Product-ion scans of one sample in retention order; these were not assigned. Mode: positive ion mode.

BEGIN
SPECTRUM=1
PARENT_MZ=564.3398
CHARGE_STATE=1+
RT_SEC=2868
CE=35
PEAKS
190.8739 : 0.101
235.1897 : 0.106
237.1065 : 0.090
271.0531 : 0.292
272.0888 : 0.353
369.1501 : 0.081
434.1689 : 0.203
529.4845 : 0.182
530.3074 : 0.740
531.0929 : 1.000
END

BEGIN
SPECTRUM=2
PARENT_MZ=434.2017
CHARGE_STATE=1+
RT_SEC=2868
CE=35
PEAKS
271.0830 : 0.396
272.0652 : 1.000
END

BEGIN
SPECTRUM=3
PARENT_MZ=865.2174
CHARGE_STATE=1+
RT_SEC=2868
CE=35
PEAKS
522.5706 : 0.153
663.1996 : 0.177
669.5842 : 0.168
675.3223 : 0.136
689.4392 : 1.000
694.8532 : 0.170
773.4612 : 0.216
846.4239 : 0.136
847.4479 : 0.976
857.1794 : 0.191
END

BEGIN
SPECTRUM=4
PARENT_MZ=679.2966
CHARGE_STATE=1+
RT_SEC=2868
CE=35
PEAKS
371.2949 : 0.025
464.3107 : 0.049
490.2021 : 0.053
508.2594 : 0.034
522.2593 : 1.000
611.2648 : 0.046
629.1949 : 0.112
643.1553 : 0.365
647.2938 : 0.342
661.1569 : 0.238
END

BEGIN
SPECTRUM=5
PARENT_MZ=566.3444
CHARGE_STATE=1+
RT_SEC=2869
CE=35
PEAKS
191.0159 : 0.072
235.0380 : 0.095
237.0747 : 0.077
271.0848 : 0.223
272.1798 : 0.271
281.0639 : 0.081
369.1362 : 0.081
434.0205 : 0.194
530.1922 : 0.427
531.1846 : 1.000
END

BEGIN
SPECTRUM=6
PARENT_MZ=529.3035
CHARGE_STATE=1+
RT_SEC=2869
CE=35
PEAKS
189.0152 : 0.132
191.0624 : 0.227
191.9838 : 0.133
235.1275 : 0.189
235.9983 : 0.256
368.2556 : 0.174
480.3094 : 0.201
489.2023 : 0.403
512.1938 : 1.000
513.2690 : 0.504
END

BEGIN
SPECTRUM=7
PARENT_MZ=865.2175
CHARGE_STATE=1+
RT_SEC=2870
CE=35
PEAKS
521.2371 : 0.245
631.3764 : 0.293
654.0762 : 0.334
689.6219 : 0.811
703.2473 : 0.911
740.3593 : 0.362
768.7727 : 0.281
795.8220 : 0.405
821.3239 : 0.482
847.3583 : 1.000
END

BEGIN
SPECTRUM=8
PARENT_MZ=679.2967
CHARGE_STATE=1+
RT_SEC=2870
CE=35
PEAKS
371.2173 : 0.031
464.3018 : 0.050
490.2689 : 0.052
522.2097 : 1.000
523.1807 : 0.040
611.3443 : 0.050
629.2838 : 0.114
643.1540 : 0.408
647.2057 : 0.322
661.1214 : 0.233
END

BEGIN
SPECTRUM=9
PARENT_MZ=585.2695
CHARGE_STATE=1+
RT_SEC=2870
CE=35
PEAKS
410.1962 : 0.033
421.4055 : 0.040
449.3290 : 1.000
450.4416 : 0.039
462.4579 : 0.036
465.0050 : 0.034
513.2396 : 0.046
525.2966 : 0.084
566.2447 : 0.041
567.2262 : 0.287
END

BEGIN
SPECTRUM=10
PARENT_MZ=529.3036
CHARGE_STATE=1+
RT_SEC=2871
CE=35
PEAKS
191.1842 : 0.463
192.0474 : 0.238
235.1515 : 0.276
236.2927 : 0.312
279.0127 : 0.218
279.9144 : 0.175
321.8623 : 0.192
489.1716 : 0.350
512.2209 : 1.000
513.3182 : 0.807
END

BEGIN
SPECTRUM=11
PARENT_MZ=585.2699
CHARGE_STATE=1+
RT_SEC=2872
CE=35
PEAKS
361.1500 : 0.026
414.4794 : 0.024
449.2180 : 1.000
498.3735 : 0.021
523.4150 : 0.033
541.1753 : 0.050
566.8544 : 0.073
567.5071 : 0.210
568.2841 : 0.034
END

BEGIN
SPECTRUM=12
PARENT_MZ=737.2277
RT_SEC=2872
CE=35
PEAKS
271.0668 : 1.000
433.0750 : 0.516
575.1544 : 0.095
END

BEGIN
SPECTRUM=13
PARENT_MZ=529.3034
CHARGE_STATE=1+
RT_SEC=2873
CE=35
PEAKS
191.0504 : 0.387
192.1152 : 0.159
236.1081 : 0.333
279.7583 : 0.153
339.1664 : 0.351
368.0621 : 0.124
486.0208 : 0.141
488.9402 : 0.277
512.2834 : 1.000
513.3030 : 0.678
END

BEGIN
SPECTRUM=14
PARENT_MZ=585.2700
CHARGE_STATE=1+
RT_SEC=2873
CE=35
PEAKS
389.4647 : 0.055
405.1306 : 0.086
449.1829 : 1.000
450.3453 : 0.067
524.1450 : 0.048
525.2099 : 0.059
541.4634 : 0.050
545.2755 : 0.075
566.6635 : 0.062
567.3992 : 0.446
END

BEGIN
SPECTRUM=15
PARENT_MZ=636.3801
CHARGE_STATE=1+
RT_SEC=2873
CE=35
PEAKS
190.9119 : 0.070
235.0807 : 0.232
278.9532 : 0.167
322.9306 : 0.190
367.0583 : 0.168
411.0612 : 0.132
455.0905 : 0.091
572.9449 : 0.162
618.3683 : 0.338
619.2421 : 1.000
END

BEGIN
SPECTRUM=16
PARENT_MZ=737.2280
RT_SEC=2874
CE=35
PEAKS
271.0345 : 1.000
432.9998 : 0.470
575.2974 : 0.082
END

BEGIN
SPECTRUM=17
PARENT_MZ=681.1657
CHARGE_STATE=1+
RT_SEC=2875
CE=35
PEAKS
286.1278 : 0.091
301.0934 : 1.000
463.0460 : 0.272
522.3220 : 0.145
523.2182 : 0.448
524.3182 : 0.056
630.3628 : 0.056
644.1861 : 0.236
648.3130 : 0.187
662.1870 : 0.145
END

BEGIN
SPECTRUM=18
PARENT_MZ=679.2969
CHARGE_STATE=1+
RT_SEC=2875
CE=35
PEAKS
522.1623 : 1.000
523.2364 : 0.878
629.2238 : 0.105
630.2285 : 0.127
643.2736 : 0.351
644.2288 : 0.414
647.2949 : 0.493
648.2281 : 0.411
661.1621 : 0.223
662.1672 : 0.265
END

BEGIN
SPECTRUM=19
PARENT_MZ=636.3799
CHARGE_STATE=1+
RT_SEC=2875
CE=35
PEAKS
190.9344 : 0.063
235.0212 : 0.188
278.8535 : 0.178
322.9495 : 0.208
367.0162 : 0.131
410.9135 : 0.097
455.0690 : 0.094
572.8864 : 0.141
618.4165 : 0.208
619.1579 : 1.000
END

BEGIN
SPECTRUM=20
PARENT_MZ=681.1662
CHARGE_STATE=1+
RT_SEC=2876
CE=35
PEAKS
286.0939 : 0.086
301.1054 : 1.000
463.0437 : 0.257
522.2383 : 0.121
523.2293 : 0.421
524.1751 : 0.045
630.2133 : 0.050
644.1509 : 0.211
648.1917 : 0.192
662.1649 : 0.144
END

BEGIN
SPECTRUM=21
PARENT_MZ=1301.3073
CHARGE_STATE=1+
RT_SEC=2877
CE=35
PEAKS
1195.1136 : 1.000
END

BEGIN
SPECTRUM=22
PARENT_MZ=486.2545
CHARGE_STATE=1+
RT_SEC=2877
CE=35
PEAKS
320.8443 : 0.614
323.7378 : 0.366
338.8481 : 1.000
382.2798 : 0.231
409.2401 : 0.262
432.9356 : 0.271
458.4087 : 0.274
467.9829 : 0.933
472.4125 : 0.419
473.6684 : 0.373
END

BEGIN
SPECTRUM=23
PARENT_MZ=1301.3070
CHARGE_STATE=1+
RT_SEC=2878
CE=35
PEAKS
1092.4741 : 1.000
1166.3281 : 0.181
1282.8794 : 0.527
END

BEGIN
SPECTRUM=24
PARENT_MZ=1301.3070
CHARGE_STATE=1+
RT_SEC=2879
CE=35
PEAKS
826.6194 : 0.627
1074.2032 : 1.000
1121.7644 : 0.284
1248.2286 : 0.880
1251.5992 : 0.524
1257.6127 : 0.317
END

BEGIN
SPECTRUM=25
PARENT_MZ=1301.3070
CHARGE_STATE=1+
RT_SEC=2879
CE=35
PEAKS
518.8979 : 0.776
575.3103 : 0.241
634.4209 : 0.409
651.0616 : 0.769
1106.7142 : 0.427
1161.2454 : 1.000
1241.7418 : 0.213
END

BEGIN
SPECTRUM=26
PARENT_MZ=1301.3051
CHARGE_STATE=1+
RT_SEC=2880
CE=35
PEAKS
1262.4969 : 1.000
END

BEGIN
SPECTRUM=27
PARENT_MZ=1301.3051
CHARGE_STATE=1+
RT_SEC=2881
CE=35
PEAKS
519.3358 : 0.788
534.1486 : 0.436
650.8773 : 0.731
651.9412 : 0.862
977.2606 : 0.945
978.5814 : 0.431
1014.4178 : 0.895
1096.0557 : 0.356
1140.1697 : 1.000
1270.1495 : 0.402
END

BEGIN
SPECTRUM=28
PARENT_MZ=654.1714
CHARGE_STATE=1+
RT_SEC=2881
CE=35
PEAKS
271.0995 : 0.598
272.0808 : 0.778
273.1174 : 0.422
274.0983 : 0.344
405.1011 : 0.068
519.4760 : 0.103
520.1789 : 0.301
521.2822 : 0.676
522.0881 : 1.000
567.9988 : 0.076
END

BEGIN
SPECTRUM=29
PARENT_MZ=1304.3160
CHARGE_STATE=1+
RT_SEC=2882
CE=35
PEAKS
714.0976 : 0.677
846.3683 : 1.000
1141.7424 : 0.923
END

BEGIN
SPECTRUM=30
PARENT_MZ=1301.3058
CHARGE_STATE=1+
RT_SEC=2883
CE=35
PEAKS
921.7012 : 0.317
1103.2361 : 1.000
END

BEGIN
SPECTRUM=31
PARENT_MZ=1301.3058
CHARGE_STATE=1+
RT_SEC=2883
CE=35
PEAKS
537.1038 : 0.448
652.0204 : 0.136
835.5244 : 0.180
908.5514 : 0.508
978.6681 : 0.336
1074.3115 : 0.236
1122.2239 : 0.142
1197.7157 : 0.185
1252.1302 : 1.000
1284.1401 : 0.567
END

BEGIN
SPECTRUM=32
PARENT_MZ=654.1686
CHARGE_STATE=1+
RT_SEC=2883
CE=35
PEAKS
271.0778 : 0.688
272.0436 : 0.947
273.0490 : 0.544
274.1670 : 0.320
434.0179 : 0.051
519.0600 : 0.050
520.0805 : 0.218
521.2022 : 0.458
522.1670 : 1.000
567.9987 : 0.107
END

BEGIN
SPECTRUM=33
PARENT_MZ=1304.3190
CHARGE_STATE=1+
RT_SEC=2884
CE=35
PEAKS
617.6499 : 1.000
END

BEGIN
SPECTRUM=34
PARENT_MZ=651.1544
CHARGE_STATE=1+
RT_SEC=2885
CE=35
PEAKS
271.0856 : 1.000
272.0364 : 0.764
404.2253 : 0.034
432.9960 : 0.040
434.1402 : 0.051
476.1611 : 0.046
519.0787 : 0.361
520.0833 : 0.839
565.0339 : 0.028
566.0324 : 0.075
END

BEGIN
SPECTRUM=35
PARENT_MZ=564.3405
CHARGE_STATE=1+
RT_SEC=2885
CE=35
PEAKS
190.9297 : 0.136
234.9534 : 0.168
278.8709 : 0.128
323.1070 : 0.083
365.1490 : 0.035
367.0518 : 0.090
410.9454 : 0.082
486.8950 : 0.034
528.9923 : 1.000
END

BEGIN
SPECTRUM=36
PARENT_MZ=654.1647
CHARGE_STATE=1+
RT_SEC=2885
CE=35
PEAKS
271.0609 : 0.780
272.0803 : 1.000
273.0892 : 0.590
274.1684 : 0.342
436.1838 : 0.062
519.2313 : 0.082
520.1816 : 0.268
521.1388 : 0.404
522.1358 : 0.917
568.0170 : 0.080
END

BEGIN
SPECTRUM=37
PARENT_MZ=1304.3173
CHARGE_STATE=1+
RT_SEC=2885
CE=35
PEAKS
697.3203 : 0.180
1056.7031 : 0.412
1187.6824 : 1.000
END

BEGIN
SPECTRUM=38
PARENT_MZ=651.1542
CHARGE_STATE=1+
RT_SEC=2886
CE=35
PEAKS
271.0070 : 1.000
433.2031 : 0.042
475.1288 : 0.034
519.1521 : 0.604
565.2050 : 0.055
END

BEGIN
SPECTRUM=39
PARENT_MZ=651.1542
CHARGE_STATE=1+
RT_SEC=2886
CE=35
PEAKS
271.0352 : 1.000
272.0899 : 0.795
404.1600 : 0.021
433.2105 : 0.041
434.0900 : 0.061
476.1309 : 0.041
519.2111 : 0.421
520.2109 : 0.709
565.0522 : 0.030
566.0348 : 0.079
END

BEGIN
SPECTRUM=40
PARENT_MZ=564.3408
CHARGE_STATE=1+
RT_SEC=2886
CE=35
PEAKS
191.0119 : 0.157
235.0783 : 0.178
278.9458 : 0.105
323.0549 : 0.083
365.1196 : 0.029
366.9452 : 0.099
410.9549 : 0.068
442.9385 : 0.022
486.9429 : 0.026
528.9905 : 1.000
END

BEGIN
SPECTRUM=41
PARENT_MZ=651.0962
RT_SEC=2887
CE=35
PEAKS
271.0581 : 1.000
433.1413 : 0.060
475.1551 : 0.037
519.1184 : 0.590
565.0463 : 0.055
END

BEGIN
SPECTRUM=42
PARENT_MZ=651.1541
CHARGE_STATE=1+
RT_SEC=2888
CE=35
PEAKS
271.0567 : 1.000
272.0517 : 0.861
404.2353 : 0.024
433.0259 : 0.048
434.1522 : 0.059
475.0905 : 0.024
476.2472 : 0.043
519.1475 : 0.331
520.1191 : 0.818
566.0353 : 0.092
END

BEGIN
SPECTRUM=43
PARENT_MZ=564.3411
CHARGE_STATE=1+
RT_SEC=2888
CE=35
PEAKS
191.0426 : 0.146
234.9620 : 0.203
278.9366 : 0.107
321.1667 : 0.026
323.0221 : 0.091
365.0519 : 0.043
366.9779 : 0.078
410.9273 : 0.094
528.3989 : 0.119
529.1287 : 1.000
END

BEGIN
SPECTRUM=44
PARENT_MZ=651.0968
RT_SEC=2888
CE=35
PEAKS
271.0938 : 1.000
433.0404 : 0.055
475.1307 : 0.031
519.0394 : 0.605
565.1016 : 0.057
END

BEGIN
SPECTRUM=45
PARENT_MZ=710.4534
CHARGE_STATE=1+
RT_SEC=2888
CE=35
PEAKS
265.0765 : 0.046
309.0850 : 0.043
323.1839 : 0.031
353.1699 : 0.156
396.7689 : 0.022
440.9866 : 0.029
529.1618 : 0.028
605.4611 : 0.033
692.6098 : 0.090
693.2941 : 1.000
END

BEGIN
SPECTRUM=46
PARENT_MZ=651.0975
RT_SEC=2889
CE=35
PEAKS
271.0360 : 1.000
433.1342 : 0.056
475.1785 : 0.030
519.1114 : 0.559
565.0184 : 0.058
END

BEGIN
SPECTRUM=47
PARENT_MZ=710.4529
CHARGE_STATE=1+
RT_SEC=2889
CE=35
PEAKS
353.3018 : 0.094
485.5306 : 0.052
529.4878 : 0.073
693.1163 : 1.000
END

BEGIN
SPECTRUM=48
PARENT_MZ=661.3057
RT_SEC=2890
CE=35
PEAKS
405.2362 : 0.269
467.2366 : 0.151
531.0660 : 0.294
575.4669 : 0.198
580.1326 : 0.453
611.5303 : 0.276
617.3189 : 0.348
618.2426 : 0.151
629.1912 : 1.000
643.2767 : 0.151
END

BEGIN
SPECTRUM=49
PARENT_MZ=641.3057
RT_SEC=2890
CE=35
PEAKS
583.4578 : 1.000
597.4694 : 0.386
END

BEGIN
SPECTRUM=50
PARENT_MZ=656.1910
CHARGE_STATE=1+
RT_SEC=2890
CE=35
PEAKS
271.2056 : 0.496
272.1047 : 0.772
273.0767 : 1.000
274.0565 : 0.648
275.1185 : 0.187
276.2056 : 0.244
310.3620 : 0.167
522.0593 : 0.140
523.9728 : 0.489
570.2241 : 0.266
END

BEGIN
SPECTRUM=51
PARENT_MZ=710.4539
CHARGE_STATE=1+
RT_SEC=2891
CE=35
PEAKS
219.1083 : 0.022
265.0678 : 0.061
309.1333 : 0.060
353.2510 : 0.050
397.2493 : 0.055
441.0144 : 0.043
455.0564 : 0.021
472.9865 : 0.028
498.7741 : 0.022
693.1655 : 1.000
END

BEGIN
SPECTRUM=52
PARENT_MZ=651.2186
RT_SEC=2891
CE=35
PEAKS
271.0326 : 1.000
432.9920 : 0.049
475.0830 : 0.031
519.1530 : 0.612
565.1085 : 0.062
END

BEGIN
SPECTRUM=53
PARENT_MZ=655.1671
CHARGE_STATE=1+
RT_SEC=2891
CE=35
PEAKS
271.0559 : 0.575
272.1208 : 0.733
273.1394 : 0.917
274.0720 : 0.346
275.1202 : 0.164
520.1028 : 0.075
521.0223 : 0.496
522.1003 : 0.488
523.1098 : 1.000
568.2401 : 0.104
END

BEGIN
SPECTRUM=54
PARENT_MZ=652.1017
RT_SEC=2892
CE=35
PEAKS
271.0621 : 1.000
272.0734 : 0.348
403.1036 : 0.021
433.0883 : 0.048
434.1802 : 0.031
475.0730 : 0.031
519.1196 : 0.529
520.1216 : 0.329
564.9883 : 0.056
566.1901 : 0.035
END

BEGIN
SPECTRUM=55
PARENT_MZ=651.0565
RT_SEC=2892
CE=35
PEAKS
271.1460 : 1.000
433.0901 : 0.051
475.1360 : 0.037
519.1397 : 0.610
564.9697 : 0.052
END

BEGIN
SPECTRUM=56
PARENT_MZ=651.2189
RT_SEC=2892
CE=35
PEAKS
271.0594 : 1.000
433.1535 : 0.048
475.1574 : 0.026
519.0657 : 0.579
565.1193 : 0.056
END

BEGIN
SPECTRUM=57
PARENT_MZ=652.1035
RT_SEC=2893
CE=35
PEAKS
271.0482 : 1.000
272.0501 : 0.423
433.0648 : 0.041
434.1301 : 0.040
475.0375 : 0.025
519.0969 : 0.491
520.1039 : 0.404
565.0479 : 0.046
566.0790 : 0.037
END

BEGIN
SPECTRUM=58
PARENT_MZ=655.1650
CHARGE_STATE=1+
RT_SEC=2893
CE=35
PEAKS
271.1229 : 0.529
272.0578 : 1.000
273.1371 : 0.997
274.1646 : 0.599
275.1916 : 0.125
437.2009 : 0.050
521.0920 : 0.394
522.1442 : 0.566
523.1399 : 0.888
568.8855 : 0.130
END

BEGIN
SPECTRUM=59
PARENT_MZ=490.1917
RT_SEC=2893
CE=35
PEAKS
445.2368 : 0.279
446.3396 : 1.000
END

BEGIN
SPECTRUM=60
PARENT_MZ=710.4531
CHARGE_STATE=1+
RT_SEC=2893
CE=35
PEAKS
221.0256 : 0.054
309.0891 : 0.028
322.8656 : 0.043
352.8372 : 0.028
353.9590 : 0.049
441.9167 : 0.029
486.3146 : 0.047
649.8920 : 0.078
693.3339 : 0.495
694.2006 : 1.000
END

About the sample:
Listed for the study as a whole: Petroselinum crispum, blank sample
MS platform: LTQ-FT (Thermo Fisher Scientific)
Sample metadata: cultivar: Paramount; tissue: shoot; treatment: greenhouse grown; organism: Petroselinum crispum
Data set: LC-MS analysis of parsley
Accession: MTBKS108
